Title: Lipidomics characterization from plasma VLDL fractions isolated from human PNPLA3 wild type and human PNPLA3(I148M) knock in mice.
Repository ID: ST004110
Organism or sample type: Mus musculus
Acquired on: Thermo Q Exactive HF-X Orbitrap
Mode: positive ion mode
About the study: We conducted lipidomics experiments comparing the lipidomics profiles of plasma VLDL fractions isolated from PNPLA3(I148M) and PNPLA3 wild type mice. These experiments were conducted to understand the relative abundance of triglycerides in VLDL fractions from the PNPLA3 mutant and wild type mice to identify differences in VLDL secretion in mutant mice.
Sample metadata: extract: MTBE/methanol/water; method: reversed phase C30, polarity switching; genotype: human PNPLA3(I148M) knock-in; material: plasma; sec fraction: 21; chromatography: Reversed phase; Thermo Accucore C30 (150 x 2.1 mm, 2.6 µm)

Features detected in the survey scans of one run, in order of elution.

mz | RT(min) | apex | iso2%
755.6204 | 14.64 | 1.0e5 | -
786.5169 | 14.65 | 1.8e5 | -
248.0454 | 14.67 | 1.0e5 | -
353.1931 | 14.68 | 1.1e5 | -
560.5250 | 14.70 | 2.5e5 | -
393.3338 | 14.70 | 1.4e5 | -
668.6180 | 14.70 | 1.2e5 | -
565.4808 | 14.70 | 1.1e5 | -
353.2299 | 14.70 | 1.0e5 | -
321.2643 | 14.71 | 1.2e5 | -
246.1204 | 14.71 | 1.0e5 | -
494.4764 | 14.71 | 1.0e5 | -
256.0869 | 14.72 | 1.5e5 | -
226.0121 | 14.72 | 1.1e5 | -
256.1907 | 14.72 | 1.1e5 | -
257.1145 | 14.72 | 1.1e5 | -
337.1380 | 14.72 | 1.0e5 | -
647.5590 | 14.75 | 3.8e5 | -
625.5773 | 14.75 | 1.5e5 | -
307.2490 | 14.77 | 1.4e5 | -
229.1047 | 14.77 | 1.3e5 | -
339.2139 | 14.77 | 1.3e5 | -
790.5891 | 14.77 | 1.3e5 | -
392.2879 | 14.77 | 1.2e5 | -
684.5572 | 14.78 | 2.3e5 | -
601.4722 | 14.78 | 1.2e5 | -
356.2853 | 14.80 | 1.4e5 | -
222.1349 | 14.80 | 1.3e5 | -
221.1012 | 14.80 | 1.1e5 | -
209.1649 | 14.80 | 1.1e5 | -
228.1168 | 14.81 | 1.2e5 | -
353.1934 | 14.83 | 1.2e5 | -
311.1447 | 14.83 | 1.0e5 | -
208.1332 | 14.83 | 1.0e5 | -
409.3719 | 14.86 | 1.1e5 | -
645.4985 | 14.86 | 1.1e5 | -
331.2090 | 14.87 | 1.0e5 | -
258.1561 | 14.90 | 1.3e5 | -
744.5543 | 14.92 | 5.0e5 | -
245.1720 | 14.95 | 1.9e5 | -
